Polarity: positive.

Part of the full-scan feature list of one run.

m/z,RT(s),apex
147.113,817,9.0e5
344.058,834,4.4e6
360.032,834,6.5e5
665.128,836,8.4e5
366.040,836,5.2e5
322.076,837,8.3e6
304.066,837,6.8e5
118.086,844,2.0e6
144.982,844,5.2e5
175.119,845,5.7e7
184.124,845,8.8e5
176.116,845,8.1e5
185.127,847,2.2e7
197.101,851,7.1e5
144.982,902,8.3e5
171.113,950,5.1e5
118.086,1045,1.6e6
165.087,1051,2.7e6
135.077,1058,7.0e5
144.982,1090,1.2e6
128.915,1103,1.0e6
208.938,1105,7.3e6
275.913,1105,1.8e6
354.895,1105,1.7e6
236.922,1105,1.2e6
276.914,1105,1.1e6
447.849,1105,9.9e5
685.828,1105,8.5e5
665.820,1105,7.4e5
623.828,1105,6.1e5
448.850,1105,5.8e5
603.819,1105,5.6e5
645.810,1105,5.5e5
420.866,1106,2.3e6
990.758,1106,1.4e6
128.914,1106,6.8e5
340.881,1108,4.2e7
380.874,1108,2.6e7
552.811,1108,9.8e6
314.902,1108,4.4e6
530.829,1108,4.3e6
658.773,1108,3.9e6
636.792,1108,3.9e6
698.792,1108,3.3e6
764.737,1108,2.0e6
804.758,1108,1.6e6
742.756,1108,1.3e6
844.774,1108,1.3e6
954.684,1108,8.7e5
612.837,1108,6.9e5
718.801,1108,5.8e5
848.718,1108,5.3e5
771.782,1108,5.3e5
866.759,1108,5.3e5
870.701,1108,5.1e5
128.953,1109,2.7e8
234.917,1109,9.1e7
274.910,1109,7.4e7
486.839,1109,1.1e7
508.847,1109,5.7e6
592.829,1109,4.9e6
614.810,1109,4.1e6
720.774,1109,2.2e6
782.774,1109,2.0e6
698.765,1109,1.4e6
826.739,1109,1.2e6
864.783,1109,9.4e5
950.738,1109,8.2e5
749.801,1109,7.7e5
707.810,1109,7.7e5
791.792,1109,7.4e5
625.786,1109,6.1e5
833.784,1109,5.8e5
541.820,1109,5.7e5
802.782,1109,5.4e5
402.882,1111,1.2e7
424.864,1111,1.1e7
632.846,1111,4.8e6
760.792,1111,1.7e6
358.892,1111,1.3e6
727.819,1111,1.2e6
811.802,1111,1.0e6
778.828,1111,9.8e5
937.776,1111,8.4e5
643.837,1111,7.6e5
979.767,1111,5.7e5
687.800,1111,5.6e5
926.784,1111,5.1e5
168.946,1112,3.9e7
318.900,1112,1.9e7
446.846,1112,1.8e7
296.918,1112,1.0e7
486.864,1112,7.3e6
464.882,1112,7.2e6
570.847,1112,6.0e6
526.883,1112,5.2e6
380.899,1112,5.1e6
654.829,1112,5.0e6
716.828,1112,4.5e6
548.865,1112,4.4e6
676.809,1112,3.9e6
592.803,1112,3.8e6
252.928,1112,3.8e6
738.811,1112,3.1e6
822.793,1112,2.7e6
212.936,1112,2.7e6
800.811,1112,2.6e6
906.775,1112,2.3e6
884.793,1112,2.2e6
694.846,1112,1.9e6
968.776,1112,1.8e6
610.864,1112,1.8e6
928.758,1112,1.4e6
274.935,1112,1.2e6
358.918,1112,1.2e6
853.792,1112,1.1e6
128.993,1112,1.0e6
769.810,1112,9.2e5
780.802,1112,8.9e5
696.819,1112,8.5e5
128.947,1112,8.1e5
895.784,1112,8.0e5
758.819,1112,6.7e5
234.905,1112,6.6e5
674.837,1112,6.4e5
605.791,1112,6.3e5
948.765,1112,5.8e5
842.801,1112,5.7e5
128.948,1114,2.0e6
932.703,1114,7.8e5
601.847,1114,6.0e5
634.819,1114,5.8e5
581.837,1114,5.6e5
917.766,1114,5.3e5
274.894,1114,5.3e5
875.775,1115,5.6e5
234.927,1117,5.3e5
128.957,1119,1.3e6
128.916,1124,7.3e5
146.165,1127,2.0e6
118.086,1127,1.4e6
130.958,1133,9.9e5
290.884,1140,2.0e6
160.901,1140,1.6e6
356.855,1140,9.0e5
396.848,1140,6.3e5
250.891,1142,3.1e6
184.920,1142,2.1e6
334.873,1142,5.6e5
144.928,1143,1.5e7
306.858,1145,9.1e5
78.956,1148,1.8e6
266.865,1148,1.7e6
200.894,1149,1.4e6
322.831,1149,5.9e5
160.901,1152,1.2e7
94.930,1152,2.8e6
282.839,1152,1.3e6
216.868,1156,9.2e5
298.813,1157,9.7e5
176.875,1159,8.0e6
94.930,1160,3.4e6
94.930,1173,1.5e6
118.086,1177,1.3e6
212.095,1197,1.3e6
128.954,1199,2.0e6
